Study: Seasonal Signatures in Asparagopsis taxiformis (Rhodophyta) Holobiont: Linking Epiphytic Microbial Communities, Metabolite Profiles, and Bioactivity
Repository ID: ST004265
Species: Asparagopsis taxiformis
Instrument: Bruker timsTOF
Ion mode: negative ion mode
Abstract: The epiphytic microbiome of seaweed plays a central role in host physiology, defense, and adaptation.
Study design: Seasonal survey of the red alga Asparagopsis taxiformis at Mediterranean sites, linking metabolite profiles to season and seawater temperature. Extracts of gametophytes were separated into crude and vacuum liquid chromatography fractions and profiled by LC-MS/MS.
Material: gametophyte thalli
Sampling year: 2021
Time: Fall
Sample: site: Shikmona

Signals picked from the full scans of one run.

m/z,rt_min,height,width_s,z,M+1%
935.418,9.01,4.0e3,19,1,56
355.322,9.01,4.0e3,13,-,-
534.381,9.04,2.4e3,18,-,-
889.419,9.04,2.4e3,7,-,-
887.420,9.04,2.4e3,7,-,-
861.390,9.04,1.4e3,15,-,-
619.143,9.04,1.1e3,24,-,-
411.170,9.07,4.0e3,37,-,-
605.410,9.07,2.1e3,7,-,-
633.529,9.11,3.3e3,9,-,-
590.412,9.11,3.2e3,17,-,-
861.483,9.11,2.9e3,7,-,-
345.283,9.11,1.5e3,36,-,-
419.152,9.11,1.4e3,13,-,-
331.288,9.14,3.3e3,79,-,-
923.302,9.14,2.0e3,9,-,-
447.238,9.14,1.9e3,68,-,-
339.236,9.14,1.3e3,11,-,-
587.454,9.17,3.5e3,7,-,-
689.521,9.17,1.9e3,13,-,-
865.401,9.17,1.3e3,15,-,-
238.912,9.20,2.4e3,56,-,-
380.714,9.20,2.1e3,61,-,-
369.301,9.23,1.4e3,11,-,-
620.422,9.26,2.2e3,24,-,-
541.835,9.26,1.5e3,15,-,-
221.155,9.29,1.8e3,24,-,-
237.099,9.29,1.6e3,17,-,-
947.404,9.33,3.5e3,9,-,-
630.442,9.33,2.2e3,19,-,-
863.398,9.33,1.9e3,24,-,-
553.362,9.33,1.5e3,15,-,-
971.404,9.33,1.5e3,13,-,-
863.497,9.36,3.0e3,9,-,-
795.403,9.36,2.0e3,9,-,-
614.446,9.39,2.0e3,9,-,-
911.385,9.39,1.8e3,13,-,-
299.027,9.39,1.7e3,8,-,-
545.388,9.42,2.9e3,8,-,-
743.640,9.42,1.8e3,13,-,-
555.391,9.45,2.7e3,11,-,-
871.518,9.45,1.8e3,21,-,-
586.451,9.48,2.8e3,15,-,-
172.911,9.48,2.6e3,21,-,-
282.280,9.48,2.0e3,11,-,-
849.378,9.48,1.6e3,8,-,-
715.457,9.51,2.1e3,9,-,-
923.393,9.55,3.3e3,8,-,-
600.432,9.55,2.4e3,9,-,-
365.265,9.55,1.9e3,30,-,-
555.850,9.55,1.6e3,11,-,-
720.295,9.58,3.3e3,11,-,-
489.380,9.61,1.7e3,66,-,-
718.474,9.64,2.5e3,19,-,-
425.184,9.64,1.5e3,11,-,-
614.446,9.67,3.7e3,11,-,-
653.427,9.67,3.4e3,21,1,44
598.371,9.67,1.4e3,13,-,-
405.037,9.70,3.7e3,17,-,-
625.559,9.70,3.1e3,11,-,-
634.473,9.70,2.6e3,9,-,-
523.392,9.73,3.8e3,106,-,-
332.297,9.73,3.2e3,21,-,-
536.295,9.73,2.7e3,13,-,-
305.003,9.73,2.2e3,17,-,-
685.482,9.73,2.2e3,13,-,-
345.015,9.73,1.9e3,13,-,-
677.280,9.73,1.7e3,11,-,-
925.410,9.73,1.7e3,9,-,-
463.274,9.73,1.2e3,17,-,-
857.507,9.73,1.1e3,8,-,-
666.302,9.76,3.3e3,17,-,-
688.485,9.76,2.5e3,32,-,-
221.155,9.76,1.7e3,49,-,-
282.280,9.76,1.7e3,32,-,-
687.478,9.80,3.3e3,15,-,-
556.269,9.80,2.0e3,77,-,-
421.281,9.80,1.8e3,98,-,-
678.275,9.80,1.8e3,15,-,-
453.395,9.80,1.5e3,45,-,-
339.236,9.80,1.3e3,9,-,-
446.241,9.80,1.3e3,13,-,-
488.257,9.83,3.4e3,9,-,-
612.273,9.83,2.4e3,8,-,-
568.458,9.83,1.8e3,7,-,-
423.421,9.86,2.4e3,72,-,-
524.432,9.89,3.4e3,9,-,-
631.461,9.89,2.6e3,17,-,-
731.487,9.89,2.3e3,7,-,-
771.441,9.89,2.3e3,30,1,53
238.912,9.89,2.0e3,13,-,-
787.368,9.95,3.1e3,7,-,-
699.500,9.95,2.3e3,11,-,-
383.353,9.95,2.1e3,11,-,-
668.491,9.98,4.0e3,7,-,-
903.423,9.98,3.3e3,11,1,48
715.500,9.98,3.2e3,13,-,-
698.502,9.98,2.0e3,9,-,-
645.512,10.01,1.8e3,32,-,-
762.580,10.01,1.5e3,11,-,-
